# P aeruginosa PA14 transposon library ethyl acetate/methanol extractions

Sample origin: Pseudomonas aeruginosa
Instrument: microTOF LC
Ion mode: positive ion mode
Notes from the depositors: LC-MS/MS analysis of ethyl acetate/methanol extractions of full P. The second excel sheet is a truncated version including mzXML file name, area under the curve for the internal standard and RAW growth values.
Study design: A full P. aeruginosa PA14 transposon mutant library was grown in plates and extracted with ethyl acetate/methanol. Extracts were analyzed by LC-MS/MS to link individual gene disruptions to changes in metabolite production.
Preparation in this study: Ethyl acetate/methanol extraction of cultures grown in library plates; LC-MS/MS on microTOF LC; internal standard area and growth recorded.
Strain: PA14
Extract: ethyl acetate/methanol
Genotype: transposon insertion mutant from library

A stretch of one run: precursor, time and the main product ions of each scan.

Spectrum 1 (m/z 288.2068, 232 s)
DOMINANT: 159.0680,175.0653,198.0923,270.1886,286.1811 | MAJOR: 146.0612,147.0702,158.0606,160.0765,162.0577,184.0818,199.0961,226.1239,268.1721,271.1934 | MINOR: 144.0392,172.0822,176.0704,186.0834,188.0747,197.0847,200.0700

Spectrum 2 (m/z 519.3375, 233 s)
DOMINANT: 260.1668 | MAJOR: 261.1662 | MINOR: 145.0507,159.0715,237.1837,257.0587,258.1567,259.1503,291.0610,325.1487

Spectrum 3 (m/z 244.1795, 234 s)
DOMINANT: 159.0695 | MAJOR: 172.0789,184.0772,185.0827,242.1564 | MINOR: 158.0598,160.0744,168.0838,173.0791,186.0662

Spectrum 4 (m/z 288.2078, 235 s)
DOMINANT: 159.0681,186.0612,286.1841 | MAJOR: 146.0623,160.0750,172.0802,175.0631,176.0705,183.0674,184.0795,188.0748,198.0935,226.1254,270.1915 | MINOR: 147.0642,155.0746,156.0817,158.0592,199.1001,200.0758,202.0913,228.1387

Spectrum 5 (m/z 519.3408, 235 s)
DOMINANT: 260.1670 | MAJOR: 261.1723 | MINOR: 244.1646,258.1489,259.1558,281.1644,456.8886

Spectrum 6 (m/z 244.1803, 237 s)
DOMINANT: 159.0699 | MAJOR: 172.0771 | MINOR: 130.0685,160.0745,173.0828,184.0753,185.0822,186.0670,242.1572

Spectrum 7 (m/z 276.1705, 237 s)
DOMINANT: 175.0648,274.1818 | MAJOR: 146.0580,147.0711,159.0701,176.0677,188.0682,191.0585,192.0703,202.0852 | MINOR: 117.0574,130.0606,162.0608,172.0734,174.0571,178.0569,186.0932,189.1050,201.1138,230.1106,258.1533,273.1996

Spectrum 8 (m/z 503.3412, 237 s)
DOMINANT: 244.1701,260.1665 | MAJOR: 245.1725 | MINOR: 147.1074,159.0685,171.1549,173.0865,177.0841,186.1019,209.0914,242.1567,246.1404,258.1506,264.0961,309.0107,388.2118,390.1482

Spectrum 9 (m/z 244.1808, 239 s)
DOMINANT: 159.0694 | MAJOR: 172.0769 | MINOR: 130.0647,160.0716,173.0816

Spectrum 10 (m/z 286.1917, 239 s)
DOMINANT: 159.0694,175.0632,184.0764,188.0714,198.0925 | MAJOR: 146.0614,158.0612,160.0722,161.0818,162.0546,168.0831,172.0791,174.0602,186.0560,202.0863,284.1983 | MINOR: 147.0714,183.0636,185.0786,212.1090,268.1714,270.1924

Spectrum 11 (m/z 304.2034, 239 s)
DOMINANT: 286.1826 | MAJOR: 175.0625,287.1870 | MINOR: 130.0673,146.0593,158.0600,159.0714,160.0701,162.0563,172.0753,174.0579,176.0719,184.0724,186.0598,188.0717,198.0922,202.0816,240.1386,302.1844

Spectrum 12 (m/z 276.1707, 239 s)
DOMINANT: 175.0631,274.1854 | MAJOR: 146.0594,159.0694,202.0873,273.2025 | MINOR: 119.0446,130.0676,147.0684,160.0737,163.0721,174.0773,177.0718,178.0825,186.0975,187.0940,188.0747,189.0800,200.0751,203.0886,230.1101,261.1310

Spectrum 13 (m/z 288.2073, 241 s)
DOMINANT: 159.0669,175.0644,286.1830 | MAJOR: 158.0638,160.0706,162.0568,184.0788,185.0828,186.0555,198.0925,226.1183 | MINOR: 120.0485,130.0623,146.0581,147.0681,173.0783,176.0704,183.0733,188.0697,199.0987,210.0974,212.1085

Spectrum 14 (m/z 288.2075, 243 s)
DOMINANT: 159.0700,175.0653,186.0669,286.1825 | MAJOR: 160.0744,162.0576,172.0744,176.0710,183.0712,188.0746,198.0928,270.1857 | MINOR: 144.0471,146.0660,147.0637,174.0585,184.0786,185.0894,199.0960,212.1122,228.1445,240.1314

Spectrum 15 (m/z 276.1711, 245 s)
DOMINANT: 175.0646,274.1839 | MAJOR: 159.0701,188.0697,202.0854 | MINOR: 106.0607,132.0518,144.0391,146.0625,147.0647,148.0676,162.0567,174.0544,176.0686,177.0707,178.0466,179.0517,189.0752,230.1178,273.2050

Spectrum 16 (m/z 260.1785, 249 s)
DOMINANT: 175.0657 | MAJOR: 147.0697,188.0729 | MINOR: 146.0618,176.0685,189.0789

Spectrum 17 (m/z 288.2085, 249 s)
DOMINANT: 175.0628,286.1814 | MAJOR: 159.0696,162.0574,172.0757,184.0773,198.0909,199.0955 | MINOR: 144.0465,146.0591,147.0661,156.0855,158.0611,160.0706,173.0828,176.0673,183.0682,185.0844,187.0910,188.0728,200.0744,226.1255

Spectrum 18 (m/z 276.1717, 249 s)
DOMINANT: 175.0636,274.1835 | MAJOR: 159.0671,188.0731 | MINOR: 146.0617,147.0717,160.0738,163.0539,172.0791,173.0739,176.0736,186.0894,189.0812,200.1023,202.0861,273.2054

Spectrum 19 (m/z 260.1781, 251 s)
DOMINANT: 175.0654 | MAJOR: 147.0695,176.0691,188.0726 | MINOR: 146.0616,189.0775

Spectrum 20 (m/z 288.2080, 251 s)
DOMINANT: 159.0696,175.0629,286.1823 | MAJOR: 158.0590,162.0563,172.0754,176.0666,184.0770,185.0824,186.0851,188.0735,198.0918 | MINOR: 144.0475,146.0573,160.0763,174.0540,183.0732,187.0961,199.0993,200.0720,212.1070,240.1431

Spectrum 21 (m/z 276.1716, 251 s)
DOMINANT: 175.0638,274.1818 | MAJOR: 159.0696,188.0707 | MINOR: 130.0676,146.0629,147.0737,172.0730,176.0654,178.0486,186.0910,189.0764,190.0886,202.0910,216.0959,230.1197,273.2064

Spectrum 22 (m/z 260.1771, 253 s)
DOMINANT: 175.0651 | MAJOR: 147.0687,188.0719 | MINOR: 146.0617,176.0680,186.0577,189.0770

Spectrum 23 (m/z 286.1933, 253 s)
DOMINANT: 159.0695,175.0644,198.0925 | MAJOR: 146.0584,158.0617,160.0763,162.0589,172.0774,183.0670,184.0762,185.0851,188.0709 | MINOR: 147.0740,174.0585,176.0738,186.0762,196.0818,199.1004,200.0788,212.1109,216.1006,284.2002

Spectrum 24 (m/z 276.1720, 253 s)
DOMINANT: 175.0646,274.1840 | MAJOR: 188.0715 | MINOR: 146.0596,147.0671,159.0688,162.0576,176.0662,178.0509,189.0799,202.0867,273.2026

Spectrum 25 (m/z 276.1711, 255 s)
DOMINANT: 175.0638 | MAJOR: 274.1834 | MINOR: 146.0596,147.0675,159.0682,176.0666,188.0743,202.0872

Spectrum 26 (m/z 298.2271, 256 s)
DOMINANT: 159.0678,172.0751 | MAJOR: 158.0629,160.0758,173.0821,296.2112 | MINOR: 118.0870,171.0713,174.0520,178.0266,186.0892,196.1212,198.0968,199.1029,200.0934,211.1237,213.1102,214.1349,296.1279

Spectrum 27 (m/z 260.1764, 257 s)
DOMINANT: 175.0651,186.0568,258.1522 | MAJOR: 147.0674,187.0591,188.0724 | MINOR: 146.0611,159.0684,174.0574,176.0682,189.0757,200.0744,201.0784,202.0871

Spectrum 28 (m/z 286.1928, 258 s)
DOMINANT: 159.0694,172.0750,175.0630,184.0776,198.0934 | MAJOR: 158.0611,160.0732,162.0555,183.0702,185.0819,186.0604,188.0695,199.0991,202.0886,212.1107,240.1389,284.2029 | MINOR: 130.0668,174.0604,176.0698,200.0749,201.0773

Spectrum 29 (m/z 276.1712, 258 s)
DOMINANT: 175.0628,274.1832 | MAJOR: 159.0675,176.0682,188.0719 | MINOR: 146.0607,147.0671,160.0713,162.0563,172.0781,189.0741,202.0896,203.0914,230.1177,273.2064

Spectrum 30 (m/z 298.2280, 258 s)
DOMINANT: 159.0670,172.0760 | MAJOR: 160.0732,173.0823,184.0734,198.0818,296.1964 | MINOR: 120.0412,146.0654,168.0832,172.0106,186.0651,192.0612,199.0668,200.1203,201.1134,203.0978,212.1157,216.1074,224.1165,226.1152,231.0878

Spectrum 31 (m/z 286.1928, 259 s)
DOMINANT: 159.0691,184.0761,198.0916 | MAJOR: 158.0606,160.0734,162.0545,172.0765,175.0644,183.0688,185.0809,188.0717,199.0947 | MINOR: 146.0595,173.0817,174.0563,176.0689,182.0976,202.0884,212.1092,226.1225,240.1404,284.2018

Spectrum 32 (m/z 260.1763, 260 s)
DOMINANT: 175.0634,186.0573 | MAJOR: 147.0694,187.0592,188.0721,258.1496 | MINOR: 146.0616,174.0568,176.0666,189.0780,201.0787

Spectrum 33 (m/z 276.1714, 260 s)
DOMINANT: 175.0639,274.1827 | MAJOR: 159.0686,273.2047 | MINOR: 147.0676,160.0727,162.0577,172.0779,176.0662,186.0936,188.0722,189.0761,202.0908

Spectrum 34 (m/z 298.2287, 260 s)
DOMINANT: 159.0704,172.0744 | MAJOR: 160.0719 | MINOR: 147.0686,158.0609,162.0484,173.0817,174.0588,175.0625,184.0797,186.1112,194.0805,198.0972,210.0907,212.1184,217.1018,221.8799,229.1444,241.0864,254.1541,282.1907,296.2031

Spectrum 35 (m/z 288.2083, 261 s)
DOMINANT: 159.0683,175.0638,286.1815 | MAJOR: 158.0610,160.0718,162.0552,172.0774,183.0695,184.0778,186.0651,188.0710,198.0918 | MINOR: 144.0439,146.0591,147.0694,173.0790,174.0570,176.0685,185.0825,199.0949,202.0885,212.1061

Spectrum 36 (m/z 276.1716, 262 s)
DOMINANT: 175.0642,274.1827 | MAJOR: 159.0689,188.0737,273.2037 | MINOR: 146.0655,147.0701,158.0583,160.0691,161.0754,162.0545,172.0720,173.0776,176.0682,186.0924

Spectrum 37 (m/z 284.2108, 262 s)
DOMINANT: 159.0691,184.0773,198.0924 | MAJOR: 146.0585,158.0604,160.0753,162.0543,172.0773,174.0547,175.0613,183.0692,186.0631,188.0712,202.0882,212.1050 | MINOR: 130.0631,185.0813,199.0993,214.0891,226.1252,240.1408,254.1560

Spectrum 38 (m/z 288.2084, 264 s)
DOMINANT: 159.0702,175.0637,286.1827 | MAJOR: 158.0630,162.0565,172.0772,184.0777,186.0863,198.0926 | MINOR: 144.0449,146.0602,147.0671,160.0734,173.0814,176.0714,183.0702,185.0822,188.0688,202.0837,212.1133,226.1247,240.1411

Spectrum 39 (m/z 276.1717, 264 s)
DOMINANT: 175.0649,274.1856 | MAJOR: 176.0689,273.2064 | MINOR: 146.0619,147.0667,159.0667,160.0711,162.0537,172.0786,173.0764,186.0913,188.0720,189.0820

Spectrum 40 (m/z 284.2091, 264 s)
DOMINANT: 159.0692,172.0763,175.0637,184.0760,186.0584,198.0936 | MAJOR: 146.0611,158.0625,160.0758,162.0584,174.0563,176.0684,183.0675,185.0826,188.0700,202.0872 | MINOR: 156.0778,199.1001,200.0806,212.1109,214.0942,268.1735

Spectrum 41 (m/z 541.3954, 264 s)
DOMINANT: 270.1881,272.2021 | MAJOR: 271.1896 | MINOR: 273.2087,288.1989

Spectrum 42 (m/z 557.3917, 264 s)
DOMINANT: 270.1852,272.2007,288.1963 | MAJOR: 286.1821 | MINOR: 185.0773,271.1891,273.2051,285.2004,287.1826,289.2002,298.2050,347.1742,493.3794,549.7949

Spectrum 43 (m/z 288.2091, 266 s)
DOMINANT: 159.0702,286.1834 | MAJOR: 162.0566,172.0775,175.0644,184.0778,186.0896,198.0930 | MINOR: 144.0472,146.0623,158.0613,160.0750,173.0833,174.0590,176.0676,183.0710,185.0831,187.0936,188.0717,199.0964,200.1038,226.1239

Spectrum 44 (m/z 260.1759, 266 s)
DOMINANT: 175.0639 | MAJOR: 188.0705 | MINOR: 130.0702,146.0625,147.0677,161.0577,172.0791,176.0708,186.0578,189.0822,200.0712,258.1467

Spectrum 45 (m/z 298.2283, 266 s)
DOMINANT: 159.0690,172.0767 | MAJOR: 158.0596,160.0673,296.2047 | MINOR: 133.0799,146.0609,170.0975,173.0857,175.0703,183.0703,184.0747,185.0859,186.0931,188.0743,195.0319,198.0875,199.0994,210.0879,211.0930,216.1639,225.1102

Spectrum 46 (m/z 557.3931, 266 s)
DOMINANT: 270.1873,272.2014,286.1832,288.1956 | MAJOR: 271.1926 | MINOR: 185.0946,273.2074,274.1950,284.2141,287.1734,289.1969,528.9092,553.6871

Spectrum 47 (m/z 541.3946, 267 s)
DOMINANT: 270.1854,272.2019 | MAJOR: 271.1952,273.2055 | MINOR: 158.0571,185.0859,274.2013,286.1769,288.1996,312.0881,356.2224,371.1482,539.3976

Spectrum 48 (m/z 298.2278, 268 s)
DOMINANT: 159.0686,172.0777 | MAJOR: 160.0698,173.0837,184.0741,210.0890,296.1998 | MINOR: 130.0712,131.0656,170.0726,175.0657,176.0677,183.0766,185.0851,186.0879,188.0722,196.0749,198.0943,199.0966,211.0869,212.0975,278.0626

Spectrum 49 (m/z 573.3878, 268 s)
DOMINANT: 286.1838,288.1963 | MAJOR: 287.1836 | MINOR: 272.2038,284.2055,289.1969

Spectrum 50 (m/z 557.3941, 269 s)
DOMINANT: 270.1864,272.2026,286.1795 | MAJOR: 271.1914,287.1810,288.1941,289.2002 | MINOR: 159.0845,240.2265,261.1729,273.0686,273.2049,274.1840,284.2050,288.9660,298.2160,299.2184,300.1895

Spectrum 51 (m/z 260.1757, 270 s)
DOMINANT: 175.0642 | MAJOR: 176.0698,186.0556,188.0717 | MINOR: 118.0665,119.0728,146.0618,147.0696,148.0678,158.0574,159.0694,174.0524,189.0777,242.2661,258.1544

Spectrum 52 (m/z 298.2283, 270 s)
DOMINANT: 159.0705,172.0772 | MAJOR: 160.0741,173.0814,296.1962 | MINOR: 81.0681,130.0660,151.8532,156.0764,158.0597,183.0627,184.0776,185.0775,186.0889,188.0829,198.0923,200.1096,210.0882,212.1070,213.1145,214.0935,226.1254

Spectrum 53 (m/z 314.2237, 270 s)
DOMINANT: 158.0590,159.0715,172.0781,175.0656,184.0764 | MAJOR: 79.0550,129.0668,160.0792,162.0538,172.1377,174.0575,185.0903,188.0748,196.0751,198.0892,202.0823,216.1267,224.1267,228.0990,240.1477,241.0969,296.2010

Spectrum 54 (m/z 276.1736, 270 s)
DOMINANT: 274.1849 | MAJOR: 175.0635,273.2046 | MINOR: 146.0599,147.0687,159.0661,160.0723,172.0750,173.0814,176.0680,188.0738

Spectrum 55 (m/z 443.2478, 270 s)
DOMINANT: 415.2065 | MAJOR: 83.0484,141.8446,342.1455,343.1838,358.1262,375.1750,386.1304,399.2099,416.2065

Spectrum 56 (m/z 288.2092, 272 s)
DOMINANT: 159.0691,175.0652,286.1823 | MAJOR: 146.0596,162.0568,172.0770,184.0780,186.0669,188.0720,198.0924 | MINOR: 147.0669,158.0616,160.0737,174.0560,176.0681,183.0707,185.0839,187.0672,189.0764,199.0963,212.1078,240.1405

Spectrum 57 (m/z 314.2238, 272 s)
DOMINANT: 159.0711,172.0783,175.0626,184.0764,188.0725 | MAJOR: 92.0626,118.0663,130.0717,141.9735,147.0641,158.0558,160.0777,174.0521,185.0824,196.0737,198.0894,212.1067,216.0953,222.0985,230.1105,246.1003,312.2046

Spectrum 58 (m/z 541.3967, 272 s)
DOMINANT: 270.1869,272.2032 | MAJOR: 271.1906 | MINOR: 273.2087

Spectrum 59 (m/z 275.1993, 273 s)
DOMINANT: 273.2068 | MAJOR: 159.0694,272.2021 | MINOR: 160.0711,172.0764,173.0800,175.0625

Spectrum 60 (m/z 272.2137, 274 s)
DOMINANT: 159.0706,184.0783,270.1886 | MAJOR: 160.0738,172.0781,185.0838 | MINOR: 168.0825,173.0824,186.0901

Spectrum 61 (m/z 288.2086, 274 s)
DOMINANT: 159.0689,175.0646,286.1821 | MAJOR: 162.0563,172.0770,188.0724 | MINOR: 146.0605,147.0713,158.0624,160.0720,173.0822,174.0571,176.0676,184.0760,185.0843,186.0816,198.0910,200.1022,270.1863

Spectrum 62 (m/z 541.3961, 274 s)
DOMINANT: 270.1863,272.2024 | MINOR: 271.1921,273.2079

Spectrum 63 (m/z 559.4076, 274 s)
DOMINANT: 272.2024 | MAJOR: 270.1873,273.2060,288.1969 | MINOR: 271.1937,286.1829,289.1976
